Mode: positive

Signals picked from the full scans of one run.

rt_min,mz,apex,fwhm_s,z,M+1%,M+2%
10.61,378.751,1.0e4,3,-,-,-
10.61,605.550,1.0e4,3,1,45,-
10.61,601.516,9.0e3,3,1,32,-
10.61,625.517,8.9e3,3,-,-,-
10.61,405.786,8.5e3,2,-,-,-
10.61,575.505,8.3e3,3,1,38,-
10.61,422.229,8.1e3,2,2,70,-
10.61,717.586,7.3e3,2,-,-,-
10.61,360.848,7.0e3,2,-,-,-
10.61,719.433,5.8e3,3,-,-,-
10.61,265.900,5.6e3,8,-,-,-
10.61,339.288,5.6e3,3,-,-,-
10.61,344.297,5.5e3,2,-,-,-
10.61,387.272,5.5e3,2,-,-,-
10.61,173.929,5.2e3,13,-,-,-
10.61,391.277,4.7e3,2,-,-,-
10.61,416.789,4.5e3,2,-,-,-
10.61,476.314,4.3e3,2,-,-,-
10.61,471.719,4.2e3,2,-,-,-
10.61,443.724,4.0e3,2,-,-,-
10.61,651.528,3.6e3,2,-,-,-
10.61,202.895,3.4e3,7,-,-,-
10.61,427.308,3.3e3,2,-,-,-
10.62,407.757,1.7e4,2,2,43,-
10.62,100.956,1.5e4,4,-,-,-
10.62,347.817,1.4e4,8,-,-,-
10.62,248.900,1.2e4,7,-,-,-
10.62,299.891,1.0e4,3,-,-,-
10.62,390.754,7.9e3,2,-,-,-
10.62,420.763,7.7e3,2,-,-,-
10.62,335.164,7.5e3,2,-,-,-
10.62,363.789,3.0e3,5,-,-,-
10.62,433.264,2.9e3,2,-,-,-
10.62,167.985,8.0e3,4,-,-,-
10.62,370.248,7.2e3,3,-,-,-
10.62,135.991,4.7e3,4,-,-,-
10.62,429.727,3.8e3,3,-,-,-
10.63,124.957,1.5e4,5,-,-,-
10.63,140.995,9.5e3,5,-,-,-
10.63,108.961,6.7e3,5,-,-,-
10.63,969.423,6.0e3,1,-,-,-
10.63,979.447,4.9e3,1,-,-,-
10.63,72.938,3.0e3,17,-,-,-
10.63,376.821,2.7e3,2,-,-,-
10.63,225.911,1.8e4,3,1,16,-
10.63,369.350,1.6e4,4,1,27,-
10.63,126.970,1.3e4,3,-,-,-
10.63,943.394,8.4e3,2,-,-,-
10.63,259.895,7.9e3,6,-,-,-
10.63,303.886,7.7e3,7,-,-,-
10.63,254.915,7.5e3,2,-,-,-
10.63,238.943,5.5e3,3,-,-,-
10.63,231.141,5.2e3,4,-,-,-
10.63,176.952,5.1e3,2,-,-,-
10.63,117.958,4.1e3,7,-,-,-
10.63,279.859,3.8e3,3,-,-,-
10.63,294.862,3.7e3,5,-,-,-
10.64,258.887,1.6e4,10,-,-,-
10.64,91.505,9.3e3,6,-,-,-
10.64,278.894,9.2e3,3,-,-,-
10.64,99.513,8.0e3,6,-,-,-
10.64,277.856,6.2e3,3,-,-,-
10.64,155.974,4.5e3,3,-,-,-
10.64,243.922,4.4e3,9,-,-,-
10.64,245.914,3.9e3,5,-,-,-
10.64,184.986,3.8e3,8,-,-,-
10.64,125.082,9.7e3,7,-,-,-
10.64,127.967,7.0e3,6,-,-,-
10.64,156.986,5.2e3,7,-,-,-
10.64,237.862,4.3e3,2,-,-,-
10.64,201.975,3.9e3,6,-,-,-
10.64,280.887,3.7e3,2,-,-,-
10.64,296.864,3.4e3,4,-,-,-
10.64,88.509,2.9e3,7,-,-,-
10.64,252.971,2.8e3,19,-,-,-
10.65,68.994,1.2e4,7,-,-,-
10.65,184.002,1.2e4,12,-,-,-
10.65,98.512,9.2e3,17,-,-,-
10.65,149.956,6.2e3,8,-,-,-
10.65,149.081,5.3e3,6,-,-,-
10.65,69.994,3.4e3,5,-,-,-
10.65,100.510,3.3e3,7,-,-,-
10.65,293.856,3.0e3,4,-,-,-
10.66,111.983,1.7e4,19,-,-,-
10.66,276.895,1.1e4,32,-,-,-
10.66,165.112,7.0e3,5,-,-,-
10.66,186.956,6.9e3,8,-,-,-
10.66,90.008,4.8e3,4,-,-,-
10.66,118.064,1.0e4,12,-,-,-
10.66,136.462,4.6e3,7,-,-,-
10.66,127.457,3.0e3,7,-,-,-
10.67,262.919,3.2e3,9,-,-,-
10.67,112.956,2.0e4,13,-,-,-
10.67,61.008,7.2e3,9,-,-,-
10.67,189.960,4.1e3,6,-,-,-
10.67,73.532,3.9e3,10,-,-,-
10.68,82.014,5.5e3,15,-,-,-
10.68,257.979,3.3e3,2,-,-,-
10.68,275.888,1.5e4,8,-,-,-
10.68,123.040,1.3e4,15,-,-,-
10.68,244.946,4.7e3,12,-,-,-
10.69,176.971,6.6e3,19,-,-,-
10.69,260.925,2.0e4,11,-,-,-
10.69,272.933,6.4e3,13,-,-,-
10.69,372.867,3.7e3,5,-,-,-
10.69,56.966,3.4e3,15,-,-,-
10.70,297.874,7.0e3,11,1,29,-
10.70,237.907,5.5e3,8,-,-,-
10.70,154.004,4.1e3,14,-,-,-
10.70,168.023,3.5e3,15,-,-,-
10.71,167.012,2.1e4,18,-,-,-
10.71,126.956,7.7e3,36,-,-,-
10.71,89.939,3.5e3,6,-,-,-
10.71,282.907,3.2e3,3,-,-,-
10.71,208.943,2.3e4,15,-,-,-
10.71,171.992,1.3e4,21,-,-,-
10.71,247.891,1.2e4,4,-,-,-
10.71,325.870,3.6e3,13,-,-,-
10.72,273.951,6.2e3,3,-,-,-
10.72,156.041,5.4e3,8,-,-,-
10.72,257.975,3.5e3,11,-,-,-
10.72,236.939,8.7e3,21,-,-,-
10.72,167.549,4.0e3,17,-,-,-
10.72,165.046,3.8e3,17,-,-,-
10.73,194.152,6.1e3,7,-,-,-
10.73,148.976,5.5e3,16,-,-,-
10.73,191.940,4.5e3,32,-,-,-
10.73,219.896,2.0e4,6,-,-,-
10.73,139.018,7.9e3,18,-,-,-
10.75,160.986,4.4e3,15,-,-,-
10.75,226.955,3.0e3,12,-,-,-
10.76,199.188,3.7e3,31,-,-,-
10.78,102.013,2.9e3,63,-,-,-
10.78,302.925,6.0e3,21,-,-,-
10.80,261.895,4.1e3,5,-,-,-
10.80,278.894,2.9e3,11,-,-,-
10.83,261.898,3.8e3,4,-,-,-
10.84,174.952,4.6e3,31,-,-,-
10.85,218.974,1.0e4,31,-,-,-
10.86,199.976,3.6e3,25,-,-,-
10.86,90.008,2.8e3,10,-,-,-
10.87,277.870,3.1e3,8,-,-,-
10.89,287.888,1.7e4,26,-,-,-
10.89,318.898,7.2e3,26,-,-,-
10.89,155.990,4.2e3,16,-,-,-
10.89,261.895,4.0e3,3,-,-,-
10.89,239.962,3.0e3,3,-,-,-
10.89,210.935,2.8e3,26,-,-,-
10.91,175.534,3.1e3,22,-,-,-
10.91,246.864,2.8e3,8,-,-,-
10.92,152.995,3.4e3,37,-,-,-
10.93,145.955,4.2e3,40,-,-,-
10.93,115.979,3.4e3,38,-,-,-
10.93,246.861,2.9e3,3,-,-,-
10.94,111.969,9.3e3,3,-,-,-
10.94,166.470,3.9e3,30,-,-,-
10.94,336.909,3.6e3,36,-,-,-
10.94,272.926,2.9e3,4,-,-,-
10.95,195.957,4.1e3,3,-,-,-
10.95,277.867,3.5e3,3,-,-,-
10.97,157.464,2.9e3,26,-,-,-
10.99,334.870,5.5e3,23,-,-,-
11.00,88.953,1.6e4,1,-,-,-
11.00,198.941,1.1e4,1,-,-,-
11.00,88.023,7.9e3,1,-,-,-
11.00,77.039,7.4e3,1,-,-,-
11.00,368.847,5.8e3,2,-,-,-
11.00,187.928,3.1e3,2,-,-,-
11.01,234.946,5.3e3,17,-,-,-
11.01,307.904,5.0e3,70,-,-,-
11.01,323.878,4.9e3,31,-,-,-
11.02,261.898,3.7e3,5,-,-,-
11.03,111.969,8.8e3,19,-,-,-
11.04,155.978,3.5e3,3,-,-,-
11.04,236.942,6.5e3,3,-,-,-
11.04,272.933,2.8e3,15,-,-,-
11.04,193.928,2.7e3,17,-,-,-
11.05,234.949,4.8e3,9,-,-,-
11.05,246.864,2.7e3,6,-,-,-
11.07,200.995,1.0e4,37,-,-,-
11.08,195.959,4.3e3,6,-,-,-
11.08,261.898,3.6e3,7,-,-,-
11.09,305.901,4.2e3,35,-,-,-
11.10,142.972,9.2e3,5,-,-,-
11.10,142.082,4.7e3,22,-,-,-
11.12,295.880,3.2e3,34,-,-,-
11.13,277.870,3.2e3,10,-,-,-
11.16,112.956,5.0e3,21,-,-,-
11.21,236.942,6.3e3,3,-,-,-
11.21,155.975,3.4e3,13,-,-,-
11.21,279.910,3.5e3,14,-,-,-
11.22,273.951,8.8e3,9,-,-,-
11.22,191.939,3.5e3,12,-,-,-
11.23,236.939,6.5e3,9,-,-,-
11.25,236.073,2.3e4,5,-,-,-
11.26,220.169,2.7e3,7,-,-,-
11.28,173.001,7.0e3,16,-,-,-
11.29,236.942,6.0e3,2,-,-,-
11.31,257.979,2.8e3,4,-,-,-
11.34,279.910,3.2e3,5,-,-,-
